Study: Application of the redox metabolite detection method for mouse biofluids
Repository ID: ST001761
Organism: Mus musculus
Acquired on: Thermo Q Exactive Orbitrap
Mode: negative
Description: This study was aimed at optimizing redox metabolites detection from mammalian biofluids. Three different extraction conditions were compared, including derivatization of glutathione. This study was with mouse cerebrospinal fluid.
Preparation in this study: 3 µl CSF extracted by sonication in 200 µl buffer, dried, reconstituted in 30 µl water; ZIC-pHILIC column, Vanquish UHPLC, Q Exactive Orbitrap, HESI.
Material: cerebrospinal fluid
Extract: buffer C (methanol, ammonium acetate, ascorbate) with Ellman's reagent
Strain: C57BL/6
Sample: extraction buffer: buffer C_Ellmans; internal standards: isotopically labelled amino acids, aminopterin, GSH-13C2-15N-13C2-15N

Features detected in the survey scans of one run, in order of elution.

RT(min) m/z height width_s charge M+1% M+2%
6.31 774.969 6.8e5 6 - - -
6.31 390.039 6.8e5 34 - - -
6.31 150.003 6.2e5 9 - - -
6.31 197.032 5.6e5 9 1 16 -
6.31 167.006 5.4e5 9 - - -
6.31 330.049 4.6e5 3 - - -
6.31 121.000 4.5e5 10 - - -
6.31 142.015 4.2e5 9 - - -
6.31 752.982 2.2e5 6 - - -
6.31 320.064 2.2e5 5 - - -
6.31 153.993 2.1e5 16 - - -
6.31 302.054 1.9e5 5 1 15 -
6.31 571.019 1.9e5 6 - - -
6.31 744.994 1.7e5 6 - - -
6.31 123.016 1.7e5 7 - - -
6.31 408.050 1.6e5 27 - - -
6.31 346.044 1.4e5 3 - - -
6.31 363.042 1.3e5 10 - - -
6.31 257.971 1.3e5 6 - - -
6.31 760.974 1.3e5 13 - - -
6.31 248.023 1.2e5 7 - - -
6.31 122.008 1.0e5 9 - - -
6.31 240.014 9.7e4 10 - - -
6.31 261.011 8.5e4 4 - - -
6.31 103.004 8.3e4 57 - - -
6.31 427.056 7.4e4 4 - - -
6.31 91.250 7.0e4 7 - - -
6.31 198.987 6.8e4 19 - - -
6.31 139.024 6.7e4 7 - - -
6.31 212.004 5.7e4 13 - - -
6.31 152.036 5.5e4 12 - - -
6.33 244.009 5.2e5 6 1 16 -
6.33 254.017 8.6e5 28 - - -
6.33 101.025 4.0e5 30 - - -
6.33 135.031 3.7e5 10 - - -
6.33 91.022 3.6e5 6 - - -
6.33 353.010 3.3e5 6 1 15 -
6.33 350.995 2.1e5 7 1 11 -
6.33 119.036 2.0e5 30 - - -
6.33 236.006 1.9e5 28 - - -
6.33 307.004 1.7e5 6 - - -
6.33 287.999 1.6e5 6 - - -
6.33 214.011 1.4e5 6 - - -
6.33 181.993 1.3e5 9 - - -
6.33 154.016 1.2e5 42 - - -
6.33 140.987 1.1e5 7 - - -
6.33 408.062 1.1e5 22 - - -
6.33 168.985 8.5e4 10 - - -
6.36 126.905 1.1e6 4 - - -
6.36 383.050 8.1e5 44 1 13 -
6.36 154.058 2.0e5 10 - - -
6.36 203.020 1.6e5 6 - - -
6.36 219.016 1.4e5 7 - - -
6.36 148.045 1.2e5 9 - - -
6.36 116.984 1.1e5 16 - - -
6.36 316.741 1.1e5 7 - - -
6.36 336.059 1.0e5 6 - - -
6.36 504.987 7.8e4 4 - - -
6.36 203.084 6.2e4 13 - - -
6.36 318.738 6.0e4 6 - - -
6.36 130.999 5.4e4 12 - - -
6.38 318.933 5.5e5 6 - - -
6.38 124.989 2.8e5 6 - - -
6.38 381.972 2.5e5 10 - - -
6.38 401.060 2.3e5 22 1 20 -
6.38 144.031 2.2e5 13 - - -
6.38 194.992 1.6e5 33 - - -
6.38 353.977 1.6e5 11 - - -
6.38 187.073 1.6e5 7 - - -
6.38 228.994 1.2e5 15 - - -
6.38 126.020 1.1e5 9 - - -
6.38 387.823 1.1e5 9 - - -
6.38 112.986 8.6e4 6 - - -
6.38 215.838 8.5e4 7 - - -
6.38 158.128 7.3e4 110 - - -
6.38 185.156 7.0e4 42 - - -
6.38 273.026 6.2e4 6 - - -
6.40 325.020 5.8e4 29 - - -
6.41 274.482 1.8e5 14 - - -
6.41 129.024 1.6e5 6 - - -
6.41 100.005 7.1e4 29 - - -
6.41 252.487 7.0e4 11 - - -
6.41 251.019 5.8e4 24 - - -
6.43 595.959 7.5e4 17 1 35 -
6.43 317.020 1.2e6 9 1 10 5
6.43 135.972 9.1e5 6 - - -
6.43 165.042 7.7e5 27 - - -
6.43 91.022 6.4e5 6 - - -
6.43 76.970 2.5e5 6 - - -
6.43 296.477 2.2e5 12 2 25 -
6.43 335.031 1.3e5 9 - - -
6.43 387.021 1.0e5 30 - - -
6.43 237.488 1.0e5 3 - - -
6.43 277.001 9.6e4 18 - - -
6.43 154.982 8.9e4 13 - - -
6.43 291.976 8.3e4 27 - - -
6.43 125.992 8.3e4 9 - - -
6.43 129.015 7.0e4 11 - - -
6.43 199.992 6.3e4 40 - - -
6.43 315.005 5.8e4 9 - - -
6.45 272.974 8.4e4 7 - - -
6.46 350.978 9.2e5 3 1 18 7
6.46 260.995 6.9e5 3 1 14 7
6.46 122.992 6.0e5 6 - - -
6.46 275.981 5.6e5 3 - - -
6.46 178.993 5.3e5 6 - - -
6.46 273.978 5.3e5 3 1 13 7
6.46 303.977 4.2e5 3 - - -
6.46 184.962 4.0e5 6 - - -
6.46 330.049 3.6e5 3 - - -
6.46 196.980 3.3e5 4 - - -
6.46 321.987 3.2e5 3 - - -
6.46 276.990 3.2e5 3 - - -
6.46 148.995 3.1e5 6 - - -
6.46 261.982 2.4e5 3 - - -
6.46 228.014 2.4e5 3 - - -
6.46 193.009 2.3e5 6 - - -
6.46 335.019 2.0e5 7 - - -
6.46 232.975 1.8e5 3 - - -
6.46 129.093 1.6e5 56 - - -
6.46 227.006 1.6e5 3 - - -
6.46 154.986 1.5e5 6 - - -
6.46 98.744 1.5e5 6 - - -
6.46 242.983 1.5e5 3 - - -
6.46 277.997 1.4e5 3 - - -
6.46 455.971 1.3e5 15 - - -
6.46 398.971 1.2e5 3 - - -
6.46 289.040 1.2e5 4 - - -
6.46 422.999 1.2e5 4 - - -
6.46 200.021 1.2e5 19 - - -
6.46 106.981 1.1e5 9 - - -
6.46 812.928 1.1e5 7 - - -
6.46 393.040 1.0e5 34 - - -
6.46 365.978 9.4e4 6 - - -
6.46 243.025 9.3e4 15 - - -
6.46 222.983 8.0e4 4 - - -
6.46 479.976 7.8e4 7 - - -
6.46 168.013 7.4e4 10 - - -
6.46 346.044 7.3e4 3 - - -
6.46 292.966 7.3e4 4 - - -
6.46 272.004 7.0e4 7 - - -
6.46 379.009 6.7e4 6 - - -
6.46 277.945 6.6e4 3 - - -
6.46 326.021 5.5e4 9 - - -
6.46 227.073 5.5e4 6 - - -
6.46 151.002 5.5e4 21 - - -
6.46 531.947 5.4e4 6 - - -
6.48 593.963 6.5e5 15 1 25 -
6.48 146.047 1.5e5 14 - - -
6.48 201.983 8.1e4 16 - - -
6.51 101.025 4.1e5 12 - - -
6.51 137.036 1.6e5 15 - - -
6.51 193.025 1.1e5 32 - - -
6.51 242.080 8.7e4 18 - - -
6.51 339.003 7.9e4 11 - - -
6.51 213.988 5.7e4 14 - - -
6.51 213.187 5.4e4 17 - - -
6.53 91.023 7.8e5 9 - - -
6.53 157.124 6.5e5 12 - - -
6.53 165.042 6.3e5 11 - - -
6.53 117.020 2.4e5 43 - - -
6.53 353.039 1.4e5 11 - - -
6.53 196.986 1.1e5 80 - - -
6.53 189.042 1.1e5 15 - - -
6.53 114.020 5.7e4 20 - - -
6.56 518.967 2.3e5 15 1 29 -
6.56 95.981 1.6e5 21 - - -
6.56 372.973 7.9e4 36 - - -
6.56 361.024 6.5e4 10 - - -
6.56 213.003 5.9e4 29 - - -
6.56 360.998 5.9e4 12 - - -
6.58 161.010 5.7e5 14 - - -
6.58 222.983 6.3e4 5 - - -
6.61 426.940 9.6e5 6 1 16 15
6.61 790.946 7.9e5 6 1 38 20
6.61 260.994 2.3e5 6 1 12 -
6.61 330.049 1.5e5 5 - - -
6.61 184.962 1.4e5 6 - - -
6.61 303.976 8.9e4 6 - - -
6.61 273.978 8.8e4 5 - - -
6.61 230.991 6.2e4 6 - - -
6.61 231.991 5.9e4 5 - - -
6.61 254.222 5.7e4 32 - - -
6.61 145.052 5.6e4 35 - - -
6.61 398.959 5.6e4 6 - - -
6.63 276.989 9.6e4 6 - - -
6.63 321.987 5.7e4 6 - - -
6.63 135.972 9.9e5 12 - - -
6.63 405.031 1.1e5 26 1 21 -
6.66 129.023 7.1e5 6 - - -
6.66 129.025 2.3e5 6 - - -
6.66 191.029 1.7e5 5 - - -
6.68 163.062 6.4e5 18 1 8 -
6.68 213.983 9.7e4 26 - - -
6.71 91.023 7.7e5 12 - - -
6.71 152.982 1.1e5 30 - - -
6.71 343.030 8.8e4 27 - - -
6.71 514.035 7.9e4 17 - - -
6.73 275.981 9.5e5 3 - - -
6.73 273.978 8.9e5 3 1 15 -
